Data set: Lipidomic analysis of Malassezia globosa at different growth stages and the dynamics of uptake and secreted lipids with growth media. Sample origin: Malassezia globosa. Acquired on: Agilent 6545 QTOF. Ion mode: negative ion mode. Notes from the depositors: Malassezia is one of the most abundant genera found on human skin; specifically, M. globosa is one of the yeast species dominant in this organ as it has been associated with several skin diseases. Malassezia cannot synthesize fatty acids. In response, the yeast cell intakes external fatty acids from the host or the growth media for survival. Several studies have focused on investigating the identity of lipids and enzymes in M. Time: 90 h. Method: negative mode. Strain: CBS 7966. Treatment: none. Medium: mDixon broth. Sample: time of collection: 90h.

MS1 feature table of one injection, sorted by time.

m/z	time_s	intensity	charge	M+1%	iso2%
789.522	765	1.2e3	1	55	-
461.329	765	1.1e3	-	-	-
529.321	765	9.6e2	-	-	-
339.202	765	1.9e3	1	32	-
218.928	765	1.5e3	-	-	-
1286.054	765	1.5e3	1	116	50
558.332	765	1.4e3	-	-	-
743.521	765	1.3e3	-	-	-
139.007	765	1.3e3	-	-	-
715.517	765	1.2e3	1	60	-
787.533	765	8.5e2	1	74	-
667.493	766	1.0e3	-	-	-
765.493	766	9.8e2	1	50	-
743.509	766	1.4e3	-	-	-
715.571	766	1.1e3	-	-	-
698.508	766	1.3e3	-	-	-
182.988	767	1.5e3	-	-	-
112.006	767	1.8e3	-	-	-
185.010	767	9.0e2	-	-	-
161.005	769	1.0e3	-	-	-
134.894	769	1.0e3	-	-	-
130.040	770	8.9e2	-	-	-
231.013	771	1.1e3	-	-	-
485.347	771	1.1e3	-	-	-
129.003	771	9.4e2	-	-	-
339.329	771	9.4e2	-	-	-
175.020	772	1.9e3	-	-	-
234.026	772	1.3e3	-	-	-
218.052	772	8.6e2	-	-	-
557.459	773	9.9e2	-	-	-
136.862	773	1.0e3	-	-	-
429.304	774	1.5e3	-	-	-
207.011	774	8.9e2	-	-	-
462.312	774	8.4e2	-	-	-
132.923	774	1.6e3	-	-	-
513.328	774	1.6e3	-	-	-
335.013	774	1.4e3	-	-	-
795.547	774	1.3e3	-	-	-
186.956	774	1.2e3	-	-	-
694.508	774	1.0e3	-	-	-
416.325	774	9.4e2	-	-	-
218.928	775	1.7e3	-	-	-
745.612	775	1.6e3	-	-	-
743.545	775	1.5e3	-	-	-
801.535	775	1.3e3	1	60	-
460.315	775	1.1e3	-	-	-
165.041	775	9.4e2	-	-	-
451.295	775	9.2e2	-	-	-
501.307	775	9.2e2	-	-	-
800.535	775	8.8e2	-	-	-
457.301	775	8.6e2	-	-	-
740.592	775	8.5e2	-	-	-
154.984	775	8.4e2	-	-	-
309.174	775	8.4e2	-	-	-
741.586	775	1.7e3	1	57	45
814.539	775	1.6e3	-	-	-
246.064	775	1.4e3	-	-	-
1334.053	775	1.4e3	1	85	-
981.724	775	1.3e3	1	74	39
713.493	775	1.1e3	1	43	40
461.330	775	1.0e3	-	-	-
786.539	775	9.1e2	-	-	-
755.459	775	9.0e2	-	-	-
472.314	775	8.8e2	-	-	-
337.206	775	1.8e3	-	-	-
816.536	775	1.7e3	1	35	-
698.543	775	1.5e3	-	-	-
559.330	775	1.5e3	-	-	-
768.540	775	1.5e3	-	-	-
796.543	775	1.4e3	-	-	-
967.708	775	1.4e3	1	57	-
158.976	775	1.3e3	-	-	-
265.148	775	1.3e3	-	-	-
517.321	775	1.2e3	-	-	-
995.742	775	1.1e3	1	76	-
785.539	775	1.0e3	-	-	-
421.227	775	8.7e2	-	-	-
797.541	776	1.8e3	1	48	48
417.323	776	1.6e3	-	-	-
813.543	776	1.5e3	-	-	-
473.310	776	1.5e3	-	-	-
791.507	776	1.2e3	-	-	-
293.179	776	1.7e3	1	29	-
740.534	776	1.2e3	-	-	-
158.027	776	9.2e2	-	-	-
459.315	776	1.2e3	-	-	-
490.325	776	8.6e2	-	-	-
702.543	777	1.1e3	-	-	-
529.327	777	9.4e2	-	-	-
503.322	777	1.2e3	-	-	-
160.009	777	8.7e2	-	-	-
207.011	778	8.8e2	-	-	-
529.321	778	9.8e2	-	-	-
174.828	780	8.6e2	-	-	-
335.010	780	8.8e2	-	-	-
176.019	781	9.6e2	-	-	-
168.836	781	1.2e3	-	-	-
175.874	781	1.2e3	-	-	-
170.833	782	1.8e3	-	-	-
220.028	782	1.3e3	-	-	-
221.009	782	9.5e2	-	-	-
630.521	782	1.7e3	-	-	-
218.014	782	1.3e3	-	-	-
326.189	782	9.1e2	-	-	-
1178.788	783	1.0e3	1	55	-
159.033	783	9.2e2	-	-	-
175.874	783	1.1e3	-	-	-
104.001	783	9.2e2	-	-	-
274.022	784	8.6e2	-	-	-
532.324	784	1.2e3	-	-	-
221.025	784	9.5e2	-	-	-
201.056	784	8.9e2	-	-	-
173.010	784	1.2e3	-	-	-
207.011	784	1.2e3	-	-	-
780.602	785	1.1e3	-	-	-
462.315	786	1.0e3	-	-	-
275.018	786	8.8e2	-	-	-
193.011	787	1.1e3	-	-	-
983.992	787	1.1e3	-	-	-
235.023	787	1.1e3	-	-	-
443.350	787	1.0e3	-	-	-
532.318	788	1.0e3	-	-	-
220.012	788	1.0e3	-	-	-
245.030	789	1.2e3	-	-	-
149.004	790	1.3e3	-	-	-
274.020	791	1.0e3	-	-	-
957.969	791	8.9e2	-	-	-
119.025	792	9.1e2	-	-	-
159.022	793	1.0e3	-	-	-
160.009	793	1.1e3	-	-	-
1005.228	794	1.9e3	-	-	-
1033.239	794	8.7e2	-	-	-
192.016	794	1.2e3	-	-	-
1006.228	795	1.8e3	1	74	45
1004.230	795	9.7e2	-	-	-
172.830	796	1.5e3	-	-	-
473.402	796	1.4e3	-	-	-
644.536	797	1.2e3	-	-	-
112.006	798	1.7e3	-	-	-
474.404	798	9.6e2	-	-	-
116.025	799	9.9e2	-	-	-
231.012	799	1.1e3	-	-	-
125.900	799	1.1e3	-	-	-
118.996	800	8.9e2	-	-	-
221.024	800	1.1e3	-	-	-
109.041	800	9.4e2	-	-	-
247.062	801	1.1e3	-	-	-
239.061	801	1.1e3	-	-	-
136.863	801	9.9e2	-	-	-
217.035	801	8.4e2	-	-	-
1095.246	802	1.1e3	1	52	-
1093.245	802	8.4e2	1	109	-
104.021	803	9.9e2	-	-	-
128.999	804	1.5e3	-	-	-
177.002	804	1.1e3	-	-	-
142.924	804	1.1e3	-	-	-
134.894	804	1.0e3	-	-	-
128.001	805	1.3e3	-	-	-
192.015	805	9.8e2	-	-	-
233.030	806	1.1e3	-	-	-
102.006	806	9.4e2	-	-	-
160.009	806	1.2e3	-	-	-
186.956	806	8.5e2	-	-	-
191.016	807	1.7e3	-	-	-
107.025	808	1.0e3	-	-	-
246.065	808	1.1e3	-	-	-
193.012	809	9.1e2	-	-	-
177.016	809	1.1e3	-	-	-
200.059	810	8.4e2	-	-	-
104.001	810	1.1e3	-	-	-
275.018	810	9.0e2	-	-	-
263.036	811	8.5e2	-	-	-
247.025	812	1.6e3	-	-	-
644.536	812	1.0e3	-	-	-
459.317	812	9.1e2	-	-	-
156.014	814	1.6e3	-	-	-
159.021	814	9.1e2	-	-	-
231.013	815	1.1e3	-	-	-
247.062	817	1.3e3	-	-	-
175.873	817	8.6e2	-	-	-
234.026	817	1.5e3	-	-	-
116.026	817	1.2e3	-	-	-
219.011	818	1.1e3	-	-	-
160.007	818	9.2e2	-	-	-
415.322	819	8.9e2	-	-	-
161.004	819	1.2e3	-	-	-
177.001	819	1.2e3	-	-	-
134.895	820	8.7e2	-	-	-
218.014	822	8.9e2	-	-	-
146.012	822	1.5e3	-	-	-
160.012	823	8.4e2	-	-	-
245.029	824	9.9e2	-	-	-
177.001	824	1.1e3	-	-	-
189.022	824	9.6e2	-	-	-
128.002	825	1.3e3	-	-	-
107.025	825	1.0e3	-	-	-
160.008	825	1.2e3	-	-	-
201.056	826	9.2e2	-	-	-
517.318	827	1.0e3	-	-	-
104.001	827	8.9e2	-	-	-
915.213	828	9.8e2	1	69	-
202.999	828	9.2e2	-	-	-
582.513	828	1.8e3	-	-	-
217.015	828	8.9e2	-	-	-
105.017	828	1.8e3	-	-	-
219.028	828	1.3e3	-	-	-
255.234	829	1.2e3	-	-	-
163.004	829	8.7e2	-	-	-
139.008	830	1.3e3	-	-	-
517.317	830	1.0e3	1	41	-
630.521	830	9.8e2	-	-	-
185.011	831	1.1e3	-	-	-
177.002	831	1.1e3	-	-	-
218.014	831	9.9e2	-	-	-
154.984	831	9.5e2	-	-	-
221.009	831	9.3e2	-	-	-
529.322	831	8.5e2	-	-	-
451.294	832	1.1e3	-	-	-
221.025	832	1.0e3	-	-	-
1096.860	832	1.0e3	1	59	-
247.062	833	1.4e3	-	-	-
655.533	833	1.1e3	1	39	-
1008.902	833	8.9e2	-	-	-
262.039	833	1.0e3	-	-	-
132.868	834	1.7e3	-	-	-
1095.859	834	1.4e3	-	-	-
1007.898	834	1.3e3	-	-	-
471.383	834	9.4e2	-	-	-
176.005	834	1.0e3	-	-	-
235.023	835	1.4e3	-	-	-
148.008	836	1.2e3	-	-	-
221.008	836	1.1e3	-	-	-
337.206	837	9.4e2	-	-	-
189.023	837	1.1e3	-	-	-
193.011	838	1.0e3	-	-	-
233.030	838	8.9e2	-	-	-
177.016	839	1.1e3	-	-	-
116.025	839	1.1e3	-	-	-
173.010	840	1.2e3	-	-	-
206.015	840	1.7e3	-	-	-
192.015	840	8.4e2	-	-	-
219.011	841	8.6e2	-	-	-
231.012	841	9.4e2	-	-	-
119.025	842	1.1e3	-	-	-
245.028	842	8.8e2	-	-	-
161.005	842	1.0e3	-	-	-
730.619	843	9.4e2	-	-	-
220.027	843	8.4e2	-	-	-
174.024	844	1.6e3	-	-	-
106.041	844	9.7e2	-	-	-
104.021	844	9.2e2	-	-	-
443.351	845	9.8e2	-	-	-
193.011	846	9.3e2	-	-	-
125.900	847	1.0e3	-	-	-
218.928	847	1.6e3	-	-	-
200.060	847	8.5e2	-	-	-
104.021	848	9.4e2	-	-	-
245.030	848	8.7e2	-	-	-
263.035	849	8.6e2	-	-	-
128.998	850	1.2e3	-	-	-
186.956	850	8.8e2	-	-	-
517.323	851	1.7e3	-	-	-
139.007	851	1.5e3	-	-	-
501.307	851	1.1e3	-	-	-
460.314	851	1.1e3	-	-	-
657.548	852	1.0e3	-	-	-
102.005	854	8.7e2	-	-	-
220.028	855	9.9e2	-	-	-
109.041	855	1.1e3	-	-	-
532.325	855	9.6e2	-	-	-
148.008	855	1.2e3	-	-	-
784.622	855	1.1e3	-	-	-
337.206	856	1.1e3	-	-	-
145.049	856	1.0e3	-	-	-
957.968	856	8.6e2	-	-	-
509.460	858	1.1e3	-	-	-
116.026	859	1.2e3	-	-	-
201.055	859	1.0e3	-	-	-
104.001	859	9.6e2	-	-	-
246.065	860	1.2e3	-	-	-
104.021	860	8.6e2	-	-	-
128.999	860	1.2e3	-	-	-
123.902	860	1.2e3	-	-	-
134.894	860	1.1e3	-	-	-
168.836	861	1.4e3	-	-	-
156.014	861	1.7e3	-	-	-
119.025	861	1.0e3	-	-	-
248.025	862	1.8e3	-	-	-
293.179	862	1.6e3	-	-	-
160.009	862	1.1e3	-	-	-
429.286	862	9.6e2	-	-	-
462.313	862	9.4e2	-	-	-
191.016	862	1.9e3	-	-	-
725.536	863	1.5e3	-	-	-
701.556	863	1.2e3	1	57	-
159.021	863	9.8e2	-	-	-
460.314	863	1.6e3	-	-	-
490.319	864	8.7e2	-	-	-
429.304	864	9.4e2	-	-	-
129.003	865	9.1e2	-	-	-
176.005	865	8.6e2	-	-	-
247.062	865	1.3e3	-	-	-
218.013	866	8.4e2	-	-	-
581.529	866	8.5e2	-	-	-
532.320	868	1.5e3	1	38	-
417.323	868	1.7e3	-	-	-
219.010	868	1.0e3	-	-	-
109.041	868	1.4e3	-	-	-
116.025	868	1.1e3	-	-	-
112.007	869	1.4e3	-	-	-
159.021	869	8.5e2	-	-	-
335.013	869	1.2e3	-	-	-
461.331	869	9.7e2	-	-	-
247.024	870	1.4e3	-	-	-
129.004	871	8.7e2	-	-	-
165.041	871	1.4e3	-	-	-
284.268	872	9.3e2	-	-	-
255.234	872	9.7e2	-	-	-
1080.249	872	1.8e3	1	72	38
503.321	872	1.0e3	-	-	-
218.053	872	9.4e2	-	-	-
136.862	872	9.4e2	-	-	-
239.060	873	1.5e3	-	-	-
1079.248	874	1.7e3	-	-	-
1167.263	874	1.2e3	1	86	87
201.055	874	1.1e3	-	-	-
223.029	874	1.2e3	-	-	-
245.030	874	1.0e3	-	-	-
247.027	874	1.3e3	-	-	-
219.029	876	1.6e3	-	-	-
129.004	876	1.0e3	-	-	-
247.024	876	1.3e3	-	-	-
221.023	877	1.0e3	-	-	-
415.322	877	9.0e2	-	-	-
142.925	878	9.0e2	-	-	-
149.004	878	1.4e3	-	-	-
177.002	878	1.1e3	-	-	-
173.009	879	9.2e2	-	-	-
1034.261	879	1.1e3	1	99	52
657.549	880	9.1e2	-	-	-
193.011	880	8.8e2	-	-	-
1033.259	880	1.6e3	-	-	-
517.323	880	1.7e3	-	-	-
780.683	881	1.4e3	1	49	-
805.989	881	9.2e2	-	-	-
159.021	881	8.7e2	-	-	-
429.302	881	1.0e3	-	-	-
223.027	881	9.3e2	-	-	-
220.027	882	1.0e3	-	-	-
102.005	882	9.8e2	-	-	-
262.037	882	9.6e2	-	-	-
239.060	883	8.9e2	-	-	-
149.004	883	1.5e3	-	-	-
230.015	884	9.0e2	-	-	-
104.001	884	1.1e3	-	-	-
337.207	885	1.2e3	-	-	-
263.035	887	1.0e3	-	-	-
129.003	888	1.3e3	-	-	-
134.894	888	1.1e3	-	-	-
245.029	888	9.6e2	-	-	-
221.024	890	1.2e3	-	-	-
161.004	891	1.1e3	-	-	-
637.522	891	9.9e2	-	-	-
176.020	891	9.0e2	-	-	-
231.013	893	1.3e3	-	-	-
104.001	893	1.1e3	-	-	-
206.014	894	1.4e3	-	-	-
139.007	894	1.3e3	-	-	-
159.022	894	9.0e2	-	-	-
182.989	896	1.3e3	-	-	-
983.994	896	9.1e2	-	-	-
202.998	896	1.1e3	-	-	-
501.314	897	8.5e2	-	-	-
233.029	898	1.3e3	-	-	-
177.001	899	1.1e3	-	-	-
245.029	899	8.8e2	-	-	-
284.268	902	8.8e2	-	-	-
102.005	902	8.4e2	-	-	-
545.331	903	8.6e2	-	-	-
139.006	903	1.6e3	-	-	-
201.055	903	9.4e2	-	-	-
459.318	903	8.6e2	-	-	-
234.026	904	1.2e3	-	-	-
473.312	905	1.3e3	-	-	-
193.011	905	9.0e2	-	-	-
218.014	905	8.4e2	-	-	-
505.318	906	8.8e2	-	-	-
220.028	906	9.4e2	-	-	-
275.019	906	9.4e2	-	-	-
219.011	906	1.0e3	-	-	-
218.053	907	1.1e3	-	-	-
989.230	907	8.8e2	-	-	-
112.007	907	1.5e3	-	-	-
990.232	907	9.2e2	1	82	58
223.028	907	9.0e2	-	-	-
278.034	907	8.7e2	-	-	-
313.079	908	8.6e2	-	-	-
415.323	908	1.3e3	-	-	-
239.060	908	1.1e3	-	-	-
457.317	908	9.1e2	-	-	-
